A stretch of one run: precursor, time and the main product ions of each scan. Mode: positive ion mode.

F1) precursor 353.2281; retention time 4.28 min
#mass	relative abundance
135.116	21
194.100	23
197.022	21
241.149	22
270.111	19
277.136	18
316.202	22
324.922	17
351.225	21
353.226	100

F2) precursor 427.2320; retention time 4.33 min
#mass	relative abundance
137.024	26
143.101	25
181.048	24
241.786	21
387.200	22
396.684	22
425.020	21
425.229	22
425.245	21
427.228	100

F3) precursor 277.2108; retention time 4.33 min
#mass	relative abundance
119.089	100
135.077	75
191.186	88
195.904	49
245.190	76
255.286	47
257.233	39
259.190	49
275.066	68
275.112	75

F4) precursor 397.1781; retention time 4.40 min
#mass	relative abundance
109.065	100
148.077	67
175.048	80
212.145	71
262.140	80
327.229	70
379.322	67
395.132	71
395.199	83
395.240	95

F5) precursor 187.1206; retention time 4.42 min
#mass	relative abundance
84.091	33
134.947	36
141.092	39
144.005	36
145.015	33
152.948	54
163.947	48
178.114	48
179.984	46
187.118	100

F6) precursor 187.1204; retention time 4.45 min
#mass	relative abundance
92.022	17
95.085	24
97.991	23
111.075	16
129.091	27
141.094	20
147.973	23
164.115	18
176.908	18
187.122	100

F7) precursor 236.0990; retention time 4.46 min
#mass	relative abundance
124.950	57
138.000	54
169.016	52
173.061	38
195.099	38
199.129	100
206.129	30
218.147	41
228.072	39
234.181	26

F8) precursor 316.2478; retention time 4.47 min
#mass	relative abundance
108.886	20
111.073	23
126.092	18
213.009	20
221.146	17
243.063	19
257.188	17
279.128	17
287.064	17
316.248	100

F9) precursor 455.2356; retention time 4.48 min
#mass	relative abundance
99.052	21
121.041	25
209.103	18
299.132	17
301.225	20
371.920	22
371.950	18
425.217	21
445.788	24
455.229	100

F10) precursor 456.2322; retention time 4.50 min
#mass	relative abundance
212.090	66
228.060	60
267.129	100
297.067	90
303.191	61
341.207	84
363.338	68
396.225	79
413.140	60
413.269	63

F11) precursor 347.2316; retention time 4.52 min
#mass	relative abundance
172.112	50
191.076	33
269.118	36
273.919	43
285.798	35
287.200	100
307.200	33
330.195	31
345.202	29
345.260	32

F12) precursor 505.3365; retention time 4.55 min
#mass	relative abundance
161.098	22
233.083	19
252.056	15
267.149	16
331.962	20
333.200	16
432.885	16
493.705	25
503.285	25
505.333	100

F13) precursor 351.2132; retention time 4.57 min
#mass	relative abundance
113.054	24
257.185	24
288.212	25
291.173	28
305.131	23
316.223	24
331.263	22
349.147	34
349.192	25
351.216	100

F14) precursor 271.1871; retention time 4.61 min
#mass	relative abundance
102.064	10
131.972	11
137.066	12
200.192	9
228.057	9
251.172	13
252.199	11
255.156	10
269.197	11
271.188	100

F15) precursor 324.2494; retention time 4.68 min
#mass	relative abundance
151.071	10
166.054	12
226.254	10
247.239	10
265.136	11
267.256	10
277.209	13
285.280	12
304.287	9
324.249	100

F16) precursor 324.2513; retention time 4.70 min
#mass	relative abundance
172.049	33
179.104	39
192.934	38
241.935	39
255.159	35
261.142	39
272.176	44
285.283	39
306.178	42
324.255	100

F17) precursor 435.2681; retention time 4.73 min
#mass	relative abundance
155.050	76
209.083	71
229.138	83
274.097	100
365.274	74
367.298	78
377.193	71
378.094	72
417.272	78
433.179	69

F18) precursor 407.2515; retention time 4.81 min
#mass	relative abundance
193.097	30
339.152	22
362.318	22
369.322	23
389.228	22
404.260	22
405.140	27
405.227	28
405.265	27
407.251	100

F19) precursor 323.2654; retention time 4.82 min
#mass	relative abundance
105.067	7
248.266	7
262.215	57
263.213	21
264.226	11
280.216	11
305.117	7
308.104	7
308.242	8
323.264	100

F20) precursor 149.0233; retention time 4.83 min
#mass	relative abundance
87.868	23
90.099	11
94.034	18
121.029	22
122.031	22
130.006	24
133.964	14
149.026	100

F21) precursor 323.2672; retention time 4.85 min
#mass	relative abundance
159.938	15
201.168	12
262.213	76
263.215	19
276.200	12
285.285	11
307.054	11
321.124	11
321.195	11
323.269	100

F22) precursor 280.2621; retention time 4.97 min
#mass	relative abundance
106.067	17
147.117	18
170.113	24
198.088	21
227.751	19
247.207	15
250.265	17
272.205	25
278.234	15
280.259	100

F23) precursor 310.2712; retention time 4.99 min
#mass	relative abundance
85.119	33
161.090	26
172.088	30
195.094	25
247.188	33
251.235	36
269.137	25
291.159	30
291.189	28
310.272	100

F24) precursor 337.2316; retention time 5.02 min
#mass	relative abundance
142.017	73
177.085	69
223.140	71
251.160	52
297.117	94
331.893	71
335.106	65
335.139	100
335.181	69
335.218	92

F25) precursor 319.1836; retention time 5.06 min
#mass	relative abundance
175.152	41
204.105	63
243.212	43
267.136	38
273.142	44
277.216	80
300.296	54
317.170	62
317.273	54
319.187	100

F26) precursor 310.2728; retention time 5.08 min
#mass	relative abundance
106.051	14
121.100	10
148.082	11
203.146	12
251.065	12
252.205	10
295.190	10
308.153	17
308.258	12
310.271	100

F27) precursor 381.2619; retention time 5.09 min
#mass	relative abundance
167.110	22
193.084	25
198.080	22
339.144	25
345.411	27
361.262	22
372.169	36
379.097	28
379.213	25
381.261	100

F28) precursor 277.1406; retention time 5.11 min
#mass	relative abundance
93.074	9
128.953	5
146.175	8
181.139	10
203.239	7
233.174	7
254.962	11
257.198	7
275.145	8
277.138	100

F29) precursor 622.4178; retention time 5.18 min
#mass	relative abundance
158.960	58
159.081	60
195.108	59
277.180	64
285.062	58
302.852	57
373.172	53
401.201	59
619.359	54
622.423	100

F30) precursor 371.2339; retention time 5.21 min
#mass	relative abundance
136.997	31
153.049	38
233.238	38
263.240	30
305.156	29
313.213	100
329.093	49
336.120	34
369.257	30
371.233	36

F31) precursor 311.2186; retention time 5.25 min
#mass	relative abundance
139.115	32
155.107	27
163.112	29
245.159	38
251.239	28
253.201	34
263.160	27
294.281	45
309.227	30
311.220	100

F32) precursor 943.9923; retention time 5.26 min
#mass	relative abundance
215.106	23
297.102	21
329.118	24
376.220	21
421.152	24
564.758	21
711.944	25
798.389	27
844.157	27
943.994	100

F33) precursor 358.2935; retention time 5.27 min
#mass	relative abundance
115.086	22
131.032	18
136.036	21
175.109	20
245.109	17
299.229	20
305.970	18
320.200	25
339.181	17
358.293	100

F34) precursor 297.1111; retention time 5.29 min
#mass	relative abundance
137.129	16
142.938	23
203.055	13
242.920	13
258.245	14
279.174	15
279.229	25
280.265	42
295.188	21
297.111	100

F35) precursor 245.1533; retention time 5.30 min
#mass	relative abundance
135.047	31
141.049	31
148.191	100
229.128	85
231.124	94
243.072	58
243.237	73

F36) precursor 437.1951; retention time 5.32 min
#mass	relative abundance
164.062	22
165.974	23
291.166	20
310.183	18
315.131	20
373.238	20
421.270	19
426.754	20
435.283	44
437.192	100

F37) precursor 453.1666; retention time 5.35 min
#mass	relative abundance
110.864	14
224.176	14
335.158	13
375.136	19
406.243	14
409.261	14
433.221	16
437.332	14
451.224	18
453.168	100

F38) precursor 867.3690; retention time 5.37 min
#mass	relative abundance
213.216	7
233.162	7
280.007	9
437.201	11
453.168	100
454.174	42
455.159	14
857.050	9
863.804	8
864.699	8

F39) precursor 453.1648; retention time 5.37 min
#mass	relative abundance
123.082	16
237.093	11
278.752	11
323.227	12
362.799	11
391.237	12
424.303	12
450.372	13
451.277	19
453.162	100

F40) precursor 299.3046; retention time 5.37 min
#mass	relative abundance
123.113	16
179.144	17
235.921	18
240.232	33
257.250	15
268.265	45
283.186	18
297.122	16
297.308	20
299.302	100

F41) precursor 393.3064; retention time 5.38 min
#mass	relative abundance
110.075	19
288.804	19
290.253	18
298.180	18
311.161	17
327.110	16
348.184	16
349.321	18
366.886	19
393.305	100

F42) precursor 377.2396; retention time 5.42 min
#mass	relative abundance
127.075	10
187.137	11
201.142	11
309.314	11
311.131	10
312.733	13
326.207	10
327.654	10
375.174	10
377.240	100

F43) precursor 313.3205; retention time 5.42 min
#mass	relative abundance
97.126	17
106.051	27
142.939	41
189.053	17
268.261	62
269.266	21
270.242	18
311.122	22
311.175	17
313.320	100

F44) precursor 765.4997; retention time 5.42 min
#mass	relative abundance
218.056	18
290.245	32
351.217	16
351.299	100
431.177	16
445.280	19
554.213	16
646.265	16
705.358	21
733.409	17

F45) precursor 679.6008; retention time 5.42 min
#mass	relative abundance
275.136	27
290.245	32
291.088	40
291.278	36
301.115	33
350.233	31
351.297	100
352.290	27
367.248	28
655.349	27

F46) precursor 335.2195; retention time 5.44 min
#mass	relative abundance
84.063	11
277.233	11
287.982	7
305.159	15
316.259	12
317.211	6
318.983	14
333.211	12
333.268	10
335.222	100

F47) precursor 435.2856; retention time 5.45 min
#mass	relative abundance
93.045	62
121.036	88
272.008	76
300.183	69
300.225	91
333.178	74
346.155	76
392.099	93
418.285	83
435.287	100

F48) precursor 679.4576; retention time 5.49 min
#mass	relative abundance
163.064	31
288.174	23
299.191	24
333.221	30
357.157	32
399.893	29
437.213	38
616.703	29
657.004	27
679.451	100

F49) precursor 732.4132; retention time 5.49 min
#mass	relative abundance
157.111	97
170.993	59
199.174	95
313.116	64
388.246	64
601.329	68
621.447	59
666.645	100
669.233	62
729.408	61

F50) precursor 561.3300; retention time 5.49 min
#mass	relative abundance
146.085	75
345.199	98
384.214	84
395.140	80
419.217	96
477.322	89
499.177	75
524.280	77
540.374	100
559.322	87

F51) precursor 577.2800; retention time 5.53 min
#mass	relative abundance
142.938	12
145.994	5
208.037	5
245.040	5
311.084	6
311.126	100
312.125	10
313.120	11
329.141	6
575.307	8

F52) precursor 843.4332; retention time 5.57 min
#mass	relative abundance
311.129	100
312.130	34
313.124	28
314.128	27
350.140	28
447.231	25
463.226	31
525.275	25
526.324	31
531.391	28

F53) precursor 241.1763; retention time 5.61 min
#mass	relative abundance
109.102	19
141.099	23
147.027	19
195.161	17
205.156	17
207.173	20
221.191	19
223.199	18
239.123	19
241.178	100

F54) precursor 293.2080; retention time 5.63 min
#mass	relative abundance
119.020	37
149.101	25
186.955	42
244.237	12
251.163	30
291.135	35
291.162	35
291.189	36
293.210	100

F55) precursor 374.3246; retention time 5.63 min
#mass	relative abundance
115.086	31
215.179	21
233.177	24
255.240	100
256.233	31
335.131	37
354.308	25
372.177	20
372.252	38
372.331	20

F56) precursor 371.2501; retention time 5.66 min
#mass	relative abundance
82.086	57
109.096	54
142.939	62
255.240	80
313.236	100
315.226	67
334.309	62
369.326	56
369.359	68
371.254	72

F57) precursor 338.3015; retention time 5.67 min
#mass	relative abundance
129.988	31
224.074	39
225.029	39
258.025	33
265.119	32
311.200	39
313.384	35
321.237	29
336.238	29
338.306	100

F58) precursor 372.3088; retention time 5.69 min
#mass	relative abundance
101.937	8
129.074	16
171.098	9
197.129	10
238.068	8
269.271	10
293.091	8
316.662	8
370.252	11
372.313	100

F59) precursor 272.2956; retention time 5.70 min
#mass	relative abundance
202.984	23
218.191	21
227.198	32
240.241	30
256.114	29
272.294	100

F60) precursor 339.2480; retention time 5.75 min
#mass	relative abundance
153.064	28
159.113	27
231.091	24
271.146	28
291.183	24
301.212	24
324.279	28
337.111	45
337.240	25
339.252	100

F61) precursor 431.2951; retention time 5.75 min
#mass	relative abundance
219.144	36
240.100	25
253.208	28
282.082	26
288.165	23
315.184	24
375.186	26
429.200	25
429.265	34
431.290	100

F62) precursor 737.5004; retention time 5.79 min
#mass	relative abundance
219.135	16
226.952	15
299.201	16
370.700	16
392.221	16
613.987	16
638.842	18
690.948	16
715.750	20
737.495	100

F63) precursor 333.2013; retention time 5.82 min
#mass	relative abundance
96.031	14
217.950	10
263.163	11
270.157	10
271.204	100
272.204	17
313.222	12
331.143	10
331.226	18
333.197	20

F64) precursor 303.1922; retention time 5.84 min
#mass	relative abundance
91.061	31
123.009	25
137.132	23
214.231	20
237.111	24
289.910	16
301.160	15
301.221	51
301.322	26
303.192	100

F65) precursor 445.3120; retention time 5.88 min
#mass	relative abundance
172.944	16
199.256	10
204.177	12
294.197	12
345.171	12
369.177	12
388.107	14
443.253	17
443.270	13
445.311	100

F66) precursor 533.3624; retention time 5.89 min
#mass	relative abundance
256.159	20
276.130	20
290.080	27
359.143	22
427.774	21
460.207	20
490.939	25
517.327	20
531.369	38
533.365	100

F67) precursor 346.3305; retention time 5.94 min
#mass	relative abundance
151.125	11
233.083	13
289.155	30
290.161	13
300.249	9
310.307	10
328.316	14
329.245	10
332.256	9
346.331	100

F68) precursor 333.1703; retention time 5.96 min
#mass	relative abundance
159.118	10
233.862	12
234.099	11
253.216	100
258.195	10
271.214	11
272.215	12
290.250	13
293.221	11
331.232	19

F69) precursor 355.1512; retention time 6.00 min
#mass	relative abundance
133.141	3
162.955	3
295.233	3
298.307	3
313.185	3
313.959	3
324.789	3
329.169	3
353.227	3
355.153	100

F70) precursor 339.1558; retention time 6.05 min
#mass	relative abundance
142.935	100
145.036	28
187.878	27
265.262	23
271.172	20
273.234	21
331.701	21
337.111	41
337.226	26
339.157	90

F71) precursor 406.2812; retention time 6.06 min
#mass	relative abundance
119.964	91
299.188	94
300.259	74
326.142	83
335.256	79
339.153	83
362.265	79
369.150	85
399.854	92
404.236	100

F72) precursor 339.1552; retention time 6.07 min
#mass	relative abundance
142.938	38
160.954	20
175.956	18
193.122	19
211.169	20
318.240	22
325.191	19
337.106	30
337.177	18
339.155	100

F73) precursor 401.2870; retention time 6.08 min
#mass	relative abundance
135.051	11
145.003	11
289.193	10
294.767	10
315.189	10
338.262	16
357.244	11
399.179	11
399.269	10
401.287	100

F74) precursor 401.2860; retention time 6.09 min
#mass	relative abundance
125.869	7
161.141	9
180.981	7
267.162	7
296.295	12
357.150	12
358.152	13
399.274	7
399.307	11
401.286	100

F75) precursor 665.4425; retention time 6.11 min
#mass	relative abundance
181.919	23
290.324	21
373.173	18
415.267	18
615.859	25
618.004	27
658.710	24
663.413	19
663.808	21
665.446	100

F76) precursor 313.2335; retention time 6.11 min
#mass	relative abundance
104.060	26
145.099	20
199.031	19
207.211	25
231.067	26
297.282	22
309.013	19
311.137	20
311.213	21
313.232	100

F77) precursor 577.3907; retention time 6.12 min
#mass	relative abundance
278.138	17
299.159	27
404.224	16
423.049	20
436.234	19
470.930	15
488.281	16
574.620	16
574.916	15
577.390	100

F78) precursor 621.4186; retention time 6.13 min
#mass	relative abundance
104.921	48
142.939	37
149.023	37
209.075	39
317.205	65
366.128	39
399.047	41
615.429	37
619.418	39
621.420	100

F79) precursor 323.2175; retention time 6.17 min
#mass	relative abundance
155.060	5
157.081	11
167.107	13
201.888	12
236.058	10
249.177	12
321.209	10
321.236	17
323.221	100

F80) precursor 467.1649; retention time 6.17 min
#mass	relative abundance
93.878	18
142.934	24
283.267	18
355.160	14
399.177	100
400.183	23
424.188	15
451.310	15
465.248	57
465.349	17

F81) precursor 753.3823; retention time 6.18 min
#mass	relative abundance
271.156	9
274.984	9
367.199	10
399.178	100
400.185	28
673.412	16
674.436	13
710.718	9
737.912	9
743.187	9

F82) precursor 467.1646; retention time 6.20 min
#mass	relative abundance
167.035	29
209.037	28
281.140	34
332.231	25
399.035	23
399.176	100
400.175	38
400.191	34
401.169	24
413.314	27

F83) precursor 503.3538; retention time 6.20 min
#mass	relative abundance
143.059	10
264.184	10
272.738	10
327.265	10
407.950	12
417.179	11
500.304	10
501.292	15
501.307	16
503.354	100

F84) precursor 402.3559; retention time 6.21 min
#mass	relative abundance
171.145	7
180.147	6
211.131	5
220.940	6
283.263	34
368.718	6
399.184	14
400.182	31
400.342	42
402.359	100

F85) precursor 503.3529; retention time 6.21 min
#mass	relative abundance
128.955	17
236.132	14
395.960	13
420.164	13
449.173	12
468.765	13
483.346	12
489.351	13
497.392	12
503.352	100

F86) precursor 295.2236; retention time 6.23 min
#mass	relative abundance
95.081	17
121.098	19
158.963	17
161.141	14
274.222	11
277.208	16
277.256	14
279.198	11
293.212	49
295.225	100

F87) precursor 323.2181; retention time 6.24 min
#mass	relative abundance
139.111	5
149.096	6
178.136	5
192.103	5
219.218	4
221.087	7
254.746	4
319.904	8
321.237	21
323.219	100

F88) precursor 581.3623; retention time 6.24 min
#mass	relative abundance
149.026	19
307.186	18
432.745	17
443.206	32
444.210	26
462.255	17
558.669	18
577.669	19
577.989	18
581.363	100

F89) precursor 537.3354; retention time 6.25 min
#mass	relative abundance
200.953	13
214.127	13
307.252	17
514.962	13
528.305	14
533.869	24
534.297	17
534.783	20
534.889	14
537.339	100

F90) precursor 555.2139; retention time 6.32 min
#mass	relative abundance
135.003	26
207.171	26
264.272	25
319.211	24
398.153	23
420.030	23
487.230	100
489.236	22
524.851	28
553.291	25

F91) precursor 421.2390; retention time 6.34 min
#mass	relative abundance
216.202	16
318.173	21
337.208	19
339.158	15
341.273	23
342.271	16
379.159	16
402.162	15
413.925	18
421.233	100

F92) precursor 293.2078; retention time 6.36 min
#mass	relative abundance
95.087	10
111.075	12
133.099	10
174.959	12
217.198	11
277.226	11
285.814	8
291.190	13
291.254	12
293.208	100

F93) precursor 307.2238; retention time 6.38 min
#mass	relative abundance
118.903	10
171.030	11
177.164	11
201.162	11
235.175	12
276.173	13
304.193	12
304.780	12
305.200	10
307.225	100

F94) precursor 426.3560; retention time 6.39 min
#mass	relative abundance
219.097	44
238.277	39
287.256	47
303.180	44
309.286	38
395.757	43
424.184	48
424.270	46
424.368	44
426.358	100

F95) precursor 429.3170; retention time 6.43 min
#mass	relative abundance
195.951	23
210.141	19
226.957	25
309.285	29
349.682	24
360.268	21
367.130	23
426.370	32
427.291	21
429.315	100

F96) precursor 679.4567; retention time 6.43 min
#mass	relative abundance
142.932	10
255.207	11
321.126	11
371.155	10
385.260	11
387.232	11
388.286	11
677.378	25
677.412	11
679.456	100

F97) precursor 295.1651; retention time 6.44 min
#mass	relative abundance
127.111	24
158.967	23
163.156	21
167.084	22
246.020	23
257.246	23
265.162	32
279.232	34
293.206	71
295.167	100

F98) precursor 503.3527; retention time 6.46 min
#mass	relative abundance
224.054	4
226.950	6
276.160	4
291.030	4
317.719	4
499.218	4
499.832	4
500.317	4
501.264	4
503.356	100

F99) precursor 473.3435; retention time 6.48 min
#mass	relative abundance
136.076	11
147.832	10
226.992	10
239.865	10
279.151	12
303.326	9
371.364	10
407.154	11
413.298	13
473.345	100

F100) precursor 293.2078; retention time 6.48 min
#mass	relative abundance
99.933	17
107.084	24
163.161	18
207.105	17
242.214	14
245.147	18
249.130	19
291.126	20
291.197	16
293.211	100

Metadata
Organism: Homo sapiens
MS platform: maXis
Preparation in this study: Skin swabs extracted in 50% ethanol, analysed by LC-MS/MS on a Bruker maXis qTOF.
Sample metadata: material: facial skin swab; time: day 6
Data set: 3D molecular analysis of skin surface Time Course -man-Face. MS/MS Data
